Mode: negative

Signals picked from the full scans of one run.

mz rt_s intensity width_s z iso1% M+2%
967.811 1058 1.2e2 31 - - -
465.347 1058 2.8e2 12 1 32 -
769.430 1058 7.2e1 5 1 58 -
998.813 1059 1.1e2 32 - - -
685.527 1059 3.5e2 6 1 46 15
1135.867 1060 2.1e2 4 - - -
572.438 1061 2.5e2 27 - - -
683.511 1061 2.2e2 20 - - -
917.676 1061 1.4e2 10 - - -
452.351 1061 8.2e1 9 - - -
1119.878 1061 1.8e3 49 1 78 -
952.792 1061 1.4e2 41 - - -
1147.873 1061 1.2e2 28 - - -
999.815 1061 1.0e2 9 - - -
1064.807 1061 8.9e1 9 - - -
1093.846 1061 7.8e1 6 - - -
1108.880 1061 7.6e1 8 - - -
885.687 1062 2.9e2 12 - - -
1089.852 1062 9.4e1 5 1 72 -
1033.794 1062 7.7e1 5 - - -
529.432 1062 5.4e2 7 1 41 -
915.670 1062 2.6e2 12 - - -
888.685 1062 1.1e2 10 - - -
1103.845 1062 7.5e1 8 - - -
1092.858 1063 1.4e2 25 1 50 -
1063.808 1063 9.8e1 9 - - -
1123.882 1063 9.1e1 10 - - -
918.687 1063 7.3e1 7 - - -
1105.868 1064 5.3e2 48 1 78 37
916.673 1064 1.8e2 10 - - -
1136.876 1064 1.1e2 14 - - -
886.690 1065 2.0e2 10 - - -
697.490 1065 2.6e3 5 1 49 14
1121.886 1065 6.4e2 52 1 37 -
797.419 1065 2.1e2 5 1 67 35
719.477 1065 1.7e2 6 1 56 -
985.805 1065 8.0e1 11 - - -
1091.854 1066 1.8e2 40 - - -
981.797 1066 1.4e2 22 - - -
805.627 1066 1.0e2 20 - - -
999.816 1066 9.2e1 4 - - -
1047.795 1066 7.9e1 9 - - -
613.436 1066 2.5e2 6 1 46 -
887.676 1066 1.9e2 4 - - -
1089.837 1066 8.8e1 6 1 76 -
1103.855 1066 7.6e1 6 1 62 -
1108.861 1067 9.1e1 3 - - -
655.511 1067 7.7e1 5 - - -
871.661 1068 8.1e1 6 1 67 -
776.594 1069 9.9e1 5 - - -
190.932 1069 8.1e2 3 - - -
578.720 1069 2.7e2 2 - - -
192.933 1069 2.6e2 2 - - -
110.946 1069 2.3e2 2 - - -
461.794 1069 2.0e2 3 - - -
344.864 1069 1.8e2 2 - - -
463.796 1069 1.4e2 3 - - -
764.591 1069 1.3e2 5 - - -
612.712 1069 1.1e2 3 - - -
417.806 1069 1.0e2 3 - - -
889.516 1069 9.6e1 2 - - -
852.528 1069 9.4e1 3 - - -
583.721 1069 8.4e1 2 - - -
817.579 1069 7.4e1 4 - - -
146.941 1070 3.9e2 4 - - -
611.716 1070 2.9e2 3 - - -
802.571 1070 1.8e2 3 - - -
763.590 1070 1.5e2 3 - - -
504.730 1070 1.5e2 3 - - -
387.794 1070 1.4e2 4 - - -
716.633 1070 9.3e1 3 - - -
102.950 1070 3.3e2 4 - - -
537.726 1070 1.7e2 3 - - -
180.904 1070 1.6e2 4 - - -
800.575 1070 1.4e2 3 - - -
162.938 1070 9.7e1 3 - - -
263.871 1071 2.2e2 4 - - -
420.793 1071 2.1e2 3 - - -
566.721 1071 1.6e2 4 - - -
173.877 1071 1.6e2 5 - - -
218.875 1071 1.5e2 4 - - -
755.578 1071 9.0e1 4 - - -
307.860 1071 2.2e2 3 - - -
570.719 1071 1.6e2 4 - - -
424.792 1071 8.9e1 3 - - -
162.842 1073 4.8e2 2 - - -
125.877 1073 1.9e2 3 - - -
126.886 1073 1.5e2 3 - - -
127.874 1073 1.5e2 3 - - -
128.884 1073 7.9e1 4 - - -
287.806 1073 7.7e1 4 - - -
297.833 1073 7.4e1 9 - - -
141.873 1074 1.4e2 3 - - -
178.839 1074 1.2e2 2 - - -
143.870 1074 1.1e2 2 - - -
122.899 1074 8.9e1 4 - - -
116.931 1075 9.0e1 5 - - -
136.915 1075 8.9e1 9 - - -
218.873 1077 1.0e2 18 - - -
656.692 1077 8.0e1 5 - - -
